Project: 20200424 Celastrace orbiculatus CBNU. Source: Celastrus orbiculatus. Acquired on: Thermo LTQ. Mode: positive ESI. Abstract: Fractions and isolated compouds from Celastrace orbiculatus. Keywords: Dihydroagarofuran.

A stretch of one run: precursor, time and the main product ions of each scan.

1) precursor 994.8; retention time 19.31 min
331.3(5)
387.4(3)
389.3(3)
405.4(2)
411.5(2)
413.4(3)
425.5(4)
429.4(4)
431.4(6)
443.5(10)
449.4(47)
451.5(3)
469.4(3)
497.5(5)
513.5(4)
515.5(7)
517.2(3)
531.4(6)
533.3(3)
577.6(3)
595.6(6)
601.4(3)
603.6(8)
621.5(42)
639.6(89)
657.5(100)
659.5(2)
671.7(3)
713.0(4)
713.7(41)
731.6(4)
891.8(3)
909.1(2)
909.8(60)
927.7(71)
945.8(9)

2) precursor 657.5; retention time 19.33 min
213.2(2)
223.2(2)
247.3(3)
275.5(2)
325.3(3)
329.3(3)
355.6(4)
365.4(4)
367.4(2)
371.3(3)
395.3(2)
407.6(3)
411.6(4)
425.2(2)
427.5(3)
429.5(5)
431.6(3)
443.5(14)
449.4(9)
455.5(4)
463.4(2)
469.4(4)
471.4(3)
487.5(2)
513.4(3)
515.6(2)
541.8(3)
561.4(3)
573.6(4)
577.7(2)
593.7(2)
595.6(6)
603.8(3)
613.8(3)
621.6(27)
639.6(100)

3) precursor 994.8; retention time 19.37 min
331.3(5)
387.4(3)
389.4(4)
395.5(2)
405.3(3)
411.5(3)
413.4(3)
425.4(4)
429.4(5)
431.4(7)
443.4(7)
449.4(47)
451.4(2)
469.4(3)
481.3(2)
497.4(4)
513.3(5)
515.4(12)
531.4(7)
577.6(3)
595.6(8)
601.5(3)
603.5(7)
613.5(2)
621.5(44)
639.6(77)
653.6(2)
657.6(99)
671.6(4)
713.6(48)
731.7(2)
891.7(4)
909.8(66)
927.6(100)
941.8(2)
945.8(10)

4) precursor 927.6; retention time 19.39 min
301.2(2)
319.3(1)
359.5(2)
425.4(6)
437.4(2)
443.5(1)
449.5(1)
451.3(2)
469.6(2)
493.4(2)
497.7(2)
509.5(1)
515.3(2)
593.6(1)
595.7(1)
604.0(2)
621.5(9)
639.6(20)
657.7(5)
699.7(1)
713.6(37)
909.8(100)

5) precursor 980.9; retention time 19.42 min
331.2(4)
369.4(2)
371.4(3)
387.4(3)
389.4(5)
405.3(3)
413.3(3)
425.4(5)
429.5(7)
431.4(7)
443.5(7)
449.4(51)
451.5(3)
469.4(2)
495.4(2)
497.4(5)
513.6(4)
515.4(8)
531.4(7)
533.3(3)
577.6(3)
587.5(6)
595.5(5)
603.5(5)
613.6(3)
621.6(38)
639.6(82)
657.6(100)
671.5(4)
689.6(2)
699.6(48)
717.6(3)
877.7(4)
895.7(66)
913.6(97)
931.7(13)

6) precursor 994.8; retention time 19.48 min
331.3(5)
371.4(2)
387.4(3)
389.4(2)
405.3(4)
413.3(3)
425.4(6)
429.5(9)
431.4(8)
443.4(6)
449.4(60)
451.4(3)
495.3(3)
497.5(5)
513.5(4)
515.5(9)
531.5(7)
533.6(3)
577.6(5)
583.7(2)
585.5(2)
595.5(5)
601.4(6)
603.6(5)
621.5(44)
639.6(83)
657.5(100)
659.5(3)
671.7(5)
713.6(51)
731.7(2)
891.7(6)
909.2(6)
909.8(67)
927.8(95)
945.8(10)

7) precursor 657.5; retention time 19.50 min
221.2(3)
231.2(3)
239.1(2)
243.1(3)
279.2(3)
331.2(5)
353.5(2)
371.5(2)
379.2(2)
387.8(3)
391.6(2)
405.3(3)
411.3(2)
419.5(3)
425.4(6)
427.5(3)
429.4(7)
443.5(12)
449.5(4)
455.4(2)
469.5(5)
471.5(3)
479.8(2)
513.4(4)
531.5(4)
545.5(2)
559.5(2)
565.6(5)
577.5(4)
585.5(5)
595.7(6)
597.6(3)
603.7(4)
613.5(4)
621.6(13)
639.6(100)

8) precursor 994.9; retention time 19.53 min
321.4(3)
331.3(3)
387.4(2)
389.4(4)
405.4(3)
413.4(4)
425.4(5)
429.4(7)
431.4(6)
443.4(7)
449.4(46)
451.6(3)
469.4(3)
479.5(2)
481.3(2)
497.5(6)
513.3(4)
515.4(8)
531.3(8)
577.6(5)
595.5(6)
601.4(4)
603.6(5)
613.5(3)
621.5(41)
639.5(88)
657.5(100)
671.5(4)
713.7(47)
731.6(3)
891.8(4)
909.0(3)
909.7(66)
927.2(12)
927.8(82)
945.7(11)

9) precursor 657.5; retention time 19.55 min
207.4(5)
227.3(3)
247.1(2)
262.9(2)
275.4(5)
281.1(3)
293.3(3)
301.4(2)
307.1(5)
313.4(2)
323.4(2)
331.2(2)
349.4(3)
367.2(3)
369.3(3)
391.2(2)
417.3(2)
425.5(5)
429.5(4)
443.6(6)
449.4(7)
455.6(4)
457.5(4)
469.5(4)
471.1(2)
473.7(4)
487.4(4)
513.4(5)
515.5(3)
531.5(3)
549.8(2)
565.1(4)
595.5(4)
613.4(13)
621.6(27)
639.6(100)

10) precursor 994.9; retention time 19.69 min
313.3(3)
331.3(5)
369.3(3)
389.4(3)
405.4(3)
413.5(2)
425.5(4)
429.4(5)
431.4(7)
443.5(7)
449.3(43)
451.5(3)
495.3(3)
497.4(3)
513.5(5)
515.4(8)
531.5(7)
533.3(2)
577.6(3)
595.6(7)
601.5(4)
603.5(5)
613.6(2)
621.6(40)
639.6(89)
653.5(3)
657.5(100)
671.6(6)
689.7(3)
713.6(41)
731.7(3)
891.8(3)
909.8(71)
927.2(10)
927.8(85)
945.7(10)

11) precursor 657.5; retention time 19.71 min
227.1(3)
247.1(2)
279.5(3)
293.3(3)
315.5(2)
319.5(3)
327.3(5)
329.3(3)
331.4(2)
353.4(3)
361.3(2)
387.3(3)
393.7(2)
399.4(2)
411.5(3)
417.4(3)
425.3(5)
427.2(3)
429.4(4)
431.6(3)
433.5(2)
443.5(11)
445.5(2)
449.4(9)
501.5(3)
503.4(2)
513.5(9)
515.4(6)
533.5(2)
545.5(4)
547.6(4)
595.6(7)
603.6(4)
613.5(4)
621.5(24)
639.5(100)

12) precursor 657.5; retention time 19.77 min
207.3(2)
249.4(2)
263.2(2)
279.4(4)
293.2(3)
295.3(2)
305.5(2)
307.3(4)
341.4(2)
371.2(3)
383.2(2)
389.4(4)
425.5(3)
429.3(7)
433.3(2)
443.5(6)
449.4(11)
451.5(4)
469.4(5)
473.6(2)
487.5(2)
495.3(2)
529.3(3)
531.5(2)
533.5(3)
535.7(2)
547.2(2)
559.7(2)
565.5(2)
577.6(3)
583.9(2)
595.7(5)
603.5(4)
613.4(5)
621.6(27)
639.5(100)

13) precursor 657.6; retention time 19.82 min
223.3(3)
227.1(3)
236.9(2)
251.4(4)
263.4(3)
283.4(2)
293.0(2)
301.6(3)
313.4(2)
329.2(3)
331.5(6)
361.1(4)
389.5(3)
393.4(5)
409.4(3)
425.5(14)
429.4(12)
443.5(9)
449.4(9)
451.7(3)
455.5(5)
469.3(2)
471.6(4)
487.4(6)
495.5(4)
497.5(2)
503.6(2)
515.8(9)
533.4(2)
549.7(2)
565.4(2)
595.5(6)
603.7(9)
613.5(9)
621.5(20)
639.6(100)

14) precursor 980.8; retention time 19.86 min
331.4(6)
369.3(2)
371.3(2)
387.3(2)
389.3(3)
405.3(3)
411.4(2)
413.5(4)
425.5(4)
429.5(8)
431.5(7)
443.4(7)
449.3(56)
451.4(2)
469.5(3)
497.4(6)
513.3(4)
515.5(7)
531.4(7)
533.4(3)
587.5(5)
595.6(3)
603.5(5)
621.5(38)
639.5(90)
653.6(2)
657.5(97)
671.6(3)
689.6(2)
699.6(46)
717.6(2)
877.6(3)
895.7(74)
913.6(100)
927.8(2)
931.7(10)

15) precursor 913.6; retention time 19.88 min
289.3(1)
301.3(4)
331.5(3)
359.3(1)
365.4(1)
367.5(1)
385.4(1)
425.5(4)
443.5(5)
449.3(1)
450.9(1)
469.7(3)
471.5(1)
479.6(1)
495.4(1)
497.4(8)
501.5(1)
515.5(6)
531.0(1)
577.3(1)
595.5(1)
603.7(3)
615.6(1)
621.5(12)
639.5(18)
657.7(6)
699.6(51)
743.7(2)
877.6(4)
895.7(100)

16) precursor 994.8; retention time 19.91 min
321.3(3)
331.3(3)
389.3(3)
405.3(4)
413.3(2)
425.5(6)
429.4(4)
431.3(6)
443.5(5)
449.4(49)
451.5(3)
469.5(3)
497.4(5)
513.6(4)
515.4(7)
531.2(4)
577.6(3)
595.7(4)
601.4(4)
603.6(7)
613.5(3)
621.5(44)
639.5(81)
653.7(2)
657.5(100)
659.6(2)
671.6(5)
689.5(3)
713.1(4)
713.7(40)
731.5(3)
891.9(3)
909.1(4)
909.8(70)
927.7(93)
945.7(12)

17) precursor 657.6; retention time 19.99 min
197.3(3)
207.0(2)
225.1(2)
235.3(2)
247.4(2)
249.2(2)
279.0(2)
291.3(2)
313.5(2)
319.4(2)
323.4(2)
359.6(2)
379.4(2)
387.4(2)
389.6(2)
397.4(3)
401.4(2)
411.8(4)
425.6(6)
427.5(2)
429.5(5)
443.4(11)
449.3(15)
453.5(3)
469.4(7)
483.6(2)
487.4(3)
513.6(4)
531.3(3)
565.6(3)
583.4(3)
595.7(4)
603.6(5)
613.7(3)
621.6(21)
639.6(100)

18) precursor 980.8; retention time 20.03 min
331.3(3)
387.3(2)
389.4(3)
395.3(2)
405.4(4)
413.4(4)
425.4(5)
429.4(6)
431.4(5)
443.4(8)
449.4(51)
451.4(3)
453.5(2)
471.4(2)
497.5(4)
503.4(2)
513.5(2)
515.5(8)
531.5(7)
533.3(4)
577.6(3)
587.5(4)
595.6(4)
603.7(6)
613.6(3)
621.5(40)
639.5(78)
657.5(100)
671.6(2)
689.7(2)
699.7(49)
717.7(3)
877.5(4)
895.7(59)
913.6(92)
931.7(10)

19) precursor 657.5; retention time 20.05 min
261.1(2)
273.0(2)
275.4(2)
279.2(2)
289.3(3)
291.1(4)
301.5(3)
319.3(3)
331.4(8)
341.2(2)
361.5(2)
373.3(2)
387.4(4)
389.4(3)
395.4(3)
411.4(2)
425.5(5)
429.6(4)
431.1(2)
443.6(10)
449.4(11)
451.6(3)
453.3(2)
469.5(3)
495.5(5)
501.7(2)
513.5(4)
517.5(2)
529.5(2)
531.4(2)
561.5(2)
579.6(2)
603.5(5)
613.7(5)
621.7(15)
639.6(100)

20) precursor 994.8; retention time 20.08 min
329.4(2)
331.3(4)
369.3(2)
371.5(2)
387.4(3)
389.4(3)
405.3(3)
411.5(3)
413.5(3)
425.5(3)
429.4(7)
431.5(7)
443.5(7)
449.4(51)
469.5(3)
495.4(4)
497.4(3)
513.4(3)
515.5(10)
531.4(5)
533.4(3)
595.5(5)
603.6(5)
613.6(2)
621.6(42)
639.5(78)
657.5(100)
659.5(2)
671.6(6)
689.6(2)
713.6(42)
731.8(3)
909.8(64)
927.8(83)
941.6(2)
945.8(11)

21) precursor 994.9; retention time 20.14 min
301.3(2)
319.4(2)
331.3(8)
371.4(2)
387.3(3)
389.3(4)
395.4(2)
405.4(2)
413.4(3)
425.4(3)
429.5(9)
431.4(10)
443.4(5)
449.4(66)
451.5(3)
487.4(2)
495.4(3)
497.3(5)
513.4(4)
515.4(10)
531.5(8)
577.6(4)
595.6(6)
601.4(5)
603.6(7)
613.7(2)
621.5(47)
639.6(100)
657.5(99)
671.6(6)
689.7(3)
713.7(50)
731.3(2)
909.7(76)
927.7(87)
945.8(11)

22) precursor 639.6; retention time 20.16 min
182.9(3)
192.1(2)
215.2(3)
222.9(5)
231.2(3)
235.3(5)
243.0(3)
247.2(4)
285.3(4)
293.1(3)
313.1(3)
324.9(3)
331.2(3)
375.3(3)
387.4(4)
411.4(3)
425.4(5)
433.4(9)
437.5(9)
449.6(8)
451.7(7)
457.6(3)
469.4(18)
477.3(3)
497.2(6)
515.6(3)
531.4(2)
555.7(3)
559.6(3)
565.7(3)
577.6(13)
585.6(2)
595.7(25)
603.6(23)
620.9(8)
621.6(100)

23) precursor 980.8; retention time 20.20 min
331.4(4)
371.2(2)
387.2(2)
389.4(2)
405.4(3)
413.5(3)
425.4(3)
429.3(6)
431.4(7)
443.5(10)
449.3(46)
451.5(2)
469.4(3)
471.4(2)
497.4(3)
503.3(3)
513.3(3)
515.4(9)
531.3(5)
533.4(2)
587.4(3)
595.6(4)
603.7(4)
613.6(2)
621.5(38)
639.6(78)
657.5(100)
671.6(3)
699.1(3)
699.7(36)
717.7(4)
877.6(3)
895.8(61)
913.2(5)
913.8(75)
931.8(8)

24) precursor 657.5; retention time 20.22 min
203.1(2)
217.5(2)
243.2(4)
249.3(2)
277.3(3)
301.3(2)
313.2(2)
319.2(5)
329.4(2)
331.2(7)
339.3(2)
345.6(2)
363.2(2)
387.4(2)
389.5(5)
395.4(2)
401.6(2)
405.2(3)
413.4(2)
425.3(4)
429.3(4)
437.6(3)
443.4(4)
449.4(13)
453.4(4)
455.4(2)
469.5(10)
497.6(2)
513.5(4)
531.3(4)
533.1(2)
585.6(2)
595.6(5)
603.6(6)
621.6(18)
639.5(100)

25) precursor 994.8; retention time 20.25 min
319.2(3)
331.3(6)
371.4(3)
389.3(4)
405.4(2)
413.3(4)
425.5(4)
429.4(6)
431.3(5)
443.5(7)
449.3(46)
451.4(2)
497.5(4)
513.4(2)
515.4(8)
529.4(2)
531.5(6)
533.5(3)
577.6(4)
585.5(2)
595.5(5)
601.4(6)
603.7(6)
613.6(3)
621.0(3)
621.6(43)
639.6(87)
653.5(3)
657.6(100)
671.6(4)
713.6(46)
731.7(2)
891.8(4)
909.8(75)
927.8(87)
945.8(9)

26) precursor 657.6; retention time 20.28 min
203.4(3)
207.1(4)
225.2(5)
227.3(5)
233.0(4)
249.3(6)
263.2(3)
287.1(5)
307.2(4)
313.2(3)
317.2(4)
331.3(11)
333.5(5)
347.3(6)
355.4(3)
365.7(5)
387.5(6)
397.5(2)
407.4(3)
425.5(9)
429.4(5)
433.5(6)
443.5(13)
449.5(12)
475.5(5)
477.7(5)
497.5(3)
513.5(10)
515.6(10)
547.5(2)
565.1(3)
577.7(4)
595.7(15)
613.6(13)
621.6(26)
639.6(100)

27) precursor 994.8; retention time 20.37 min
331.4(4)
369.5(3)
387.4(2)
389.4(2)
405.4(3)
413.5(3)
425.4(2)
429.4(7)
431.4(4)
437.4(2)
443.4(6)
449.4(41)
469.5(3)
485.4(2)
497.4(4)
513.4(5)
515.5(7)
531.3(3)
533.4(2)
577.6(2)
595.7(4)
601.4(2)
603.6(4)
613.7(2)
621.5(35)
639.5(77)
657.6(100)
659.7(2)
671.5(3)
689.6(3)
713.6(43)
891.8(4)
909.7(65)
927.8(74)
941.6(2)
945.8(12)

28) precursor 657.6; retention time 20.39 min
211.3(3)
251.2(4)
261.3(3)
265.4(6)
269.3(2)
289.3(4)
291.2(2)
305.4(4)
309.5(3)
319.2(5)
329.4(4)
331.3(3)
369.4(3)
371.4(3)
387.2(3)
389.3(2)
411.4(4)
417.6(3)
425.3(7)
429.4(4)
443.5(12)
445.4(3)
449.4(9)
451.5(4)
469.6(4)
487.6(3)
513.4(4)
515.4(8)
531.3(3)
565.4(3)
577.3(7)
579.6(3)
595.7(6)
613.6(6)
621.6(11)
639.7(100)

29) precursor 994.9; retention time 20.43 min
331.3(3)
387.4(2)
389.4(4)
405.4(3)
411.3(3)
413.4(3)
425.5(4)
429.5(6)
431.4(6)
443.4(6)
449.4(52)
451.4(3)
469.5(3)
497.5(4)
513.4(3)
515.4(10)
517.4(2)
531.2(4)
533.2(2)
595.5(6)
601.5(2)
603.6(6)
613.6(3)
621.6(44)
639.5(82)
653.7(3)
657.6(100)
671.7(5)
713.6(54)
731.5(3)
743.4(2)
891.9(3)
909.7(67)
927.1(8)
927.8(85)
945.7(10)

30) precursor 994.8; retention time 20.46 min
317.4(2)
331.3(5)
371.4(2)
387.4(2)
413.3(5)
425.3(4)
429.4(4)
431.4(9)
443.4(7)
449.3(45)
451.4(4)
469.4(2)
489.5(2)
497.5(2)
513.4(6)
515.4(10)
531.5(4)
533.4(5)
577.6(4)
595.5(5)
601.5(5)
603.5(6)
613.5(3)
621.6(41)
639.5(70)
640.6(2)
653.7(3)
657.6(100)
671.6(3)
689.8(2)
713.6(46)
731.6(3)
891.7(3)
909.8(66)
927.7(77)
945.8(10)

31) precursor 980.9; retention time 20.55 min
331.3(3)
349.5(2)
369.4(2)
389.4(4)
405.3(2)
413.3(6)
429.4(6)
431.4(4)
443.5(12)
449.3(50)
451.5(3)
479.4(2)
489.2(2)
495.4(3)
497.5(7)
499.3(3)
513.4(3)
515.5(8)
531.2(9)
533.5(4)
587.3(3)
595.6(5)
603.4(6)
621.6(34)
639.6(69)
657.1(4)
657.7(100)
671.7(4)
685.7(3)
689.6(4)
699.6(42)
877.8(5)
895.2(7)
895.8(55)
913.7(77)
931.8(12)

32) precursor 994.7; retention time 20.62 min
331.3(5)
369.3(2)
389.4(3)
405.3(4)
413.3(5)
425.4(4)
429.3(5)
431.4(10)
433.4(3)
443.4(7)
449.3(68)
451.4(4)
469.3(3)
471.4(3)
479.4(3)
495.5(3)
497.5(5)
515.4(8)
517.5(3)
529.5(2)
531.3(8)
545.6(2)
577.4(2)
595.6(5)
603.6(5)
621.5(39)
639.6(99)
657.5(100)
671.7(4)
699.5(4)
713.6(49)
731.7(4)
891.8(3)
909.7(83)
927.7(100)
945.8(13)

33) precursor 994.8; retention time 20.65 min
331.2(5)
373.3(3)
387.4(2)
395.1(3)
405.5(5)
411.4(3)
413.4(6)
425.4(4)
429.5(7)
431.4(4)
433.4(2)
443.5(8)
449.4(41)
451.4(6)
453.4(3)
497.4(4)
513.5(3)
515.5(11)
517.5(3)
531.5(3)
577.5(4)
595.5(4)
601.5(3)
603.5(6)
621.6(34)
639.6(97)
653.7(3)
657.5(100)
671.5(4)
689.6(4)
713.6(55)
731.6(3)
891.6(4)
909.8(75)
927.8(85)
945.8(7)

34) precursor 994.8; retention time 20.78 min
331.4(4)
369.4(3)
371.2(3)
389.3(5)
395.2(3)
405.3(3)
411.5(3)
413.5(4)
417.5(3)
425.4(6)
429.4(12)
431.4(9)
443.3(4)
449.4(51)
451.6(3)
497.4(9)
513.3(5)
515.4(10)
529.6(3)
531.4(5)
577.5(4)
595.6(5)
601.5(4)
603.6(13)
621.6(53)
639.5(88)
653.8(4)
657.5(100)
671.4(3)
689.6(3)
713.6(50)
731.8(4)
891.7(7)
909.8(78)
927.7(92)
945.7(10)

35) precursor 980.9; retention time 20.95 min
309.2(2)
321.4(4)
327.4(3)
331.4(4)
341.2(2)
371.4(2)
387.3(3)
389.2(5)
405.3(3)
413.4(6)
425.5(4)
429.5(3)
431.3(6)
443.4(7)
449.4(49)
451.5(5)
469.4(2)
495.2(3)
497.5(3)
513.4(2)
515.5(8)
531.4(3)
533.5(2)
587.5(7)
595.6(7)
603.4(5)
621.6(42)
639.6(73)
657.6(100)
685.7(2)
699.7(50)
717.7(4)
877.7(5)
895.8(45)
913.7(89)
931.7(8)

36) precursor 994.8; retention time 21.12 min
313.3(4)
331.3(5)
371.4(3)
389.5(3)
395.4(3)
399.6(3)
405.3(4)
411.5(3)
425.4(3)
429.4(8)
431.4(5)
435.2(3)
443.3(8)
449.3(51)
451.5(5)
495.5(3)
497.6(5)
513.5(4)
515.4(14)
531.6(8)
559.5(3)
595.6(11)
601.4(5)
603.7(3)
621.6(36)
639.6(78)
643.9(3)
653.6(5)
657.6(84)
689.8(3)
712.9(6)
713.6(50)
909.1(9)
909.8(47)
927.6(100)
945.9(9)

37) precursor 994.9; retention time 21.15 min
309.1(3)
331.2(3)
335.3(3)
389.3(4)
391.2(2)
399.6(2)
405.5(2)
425.4(5)
429.5(3)
431.4(5)
443.5(8)
449.4(47)
469.3(5)
473.6(2)
513.5(4)
515.4(5)
531.5(9)
595.7(3)
603.7(3)
621.6(31)
639.6(87)
653.4(3)
657.5(100)
671.6(3)
685.7(3)
689.7(3)
712.9(6)
713.6(34)
873.7(2)
891.8(5)
909.8(70)
927.7(77)
928.3(5)
941.7(2)
945.9(11)
986.2(2)

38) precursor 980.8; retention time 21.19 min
287.3(3)
293.4(2)
295.3(2)
313.2(2)
321.4(2)
331.2(5)
389.4(2)
391.1(2)
429.4(7)
431.4(6)
449.4(34)
451.6(2)
469.6(4)
491.4(3)
497.6(4)
513.5(4)
515.4(8)
529.6(5)
531.6(4)
533.0(2)
587.2(2)
595.5(3)
603.5(5)
621.6(31)
639.6(74)
645.8(2)
657.6(100)
689.4(2)
699.6(44)
711.5(5)
718.0(3)
877.8(6)
895.7(56)
913.7(79)
931.6(8)
932.2(4)

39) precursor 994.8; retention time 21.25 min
331.3(4)
369.5(5)
375.5(3)
387.4(4)
389.2(5)
395.5(4)
403.5(4)
405.3(6)
413.3(5)
423.3(4)
425.4(13)
429.5(9)
437.5(3)
443.4(14)
448.9(8)
449.5(36)
451.5(6)
481.3(3)
495.4(5)
515.5(9)
531.1(6)
577.6(5)
595.8(4)
601.5(4)
603.6(6)
613.4(3)
621.6(30)
639.5(89)
657.5(100)
671.7(4)
713.6(53)
731.4(4)
909.8(80)
927.1(4)
927.8(98)
945.8(12)

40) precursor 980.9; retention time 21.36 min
331.3(4)
387.6(3)
389.3(4)
429.3(14)
431.5(3)
443.5(14)
449.4(48)
451.4(3)
471.5(8)
475.5(4)
479.7(3)
489.5(3)
497.6(3)
503.4(4)
511.4(3)
515.5(6)
531.2(5)
571.6(3)
577.8(3)
587.3(6)
595.7(3)
603.8(4)
621.5(45)
622.7(4)
639.6(100)
645.1(6)
657.7(93)
699.7(69)
708.0(5)
717.6(3)
725.9(3)
877.7(6)
895.2(8)
895.9(57)
913.8(98)
931.7(22)
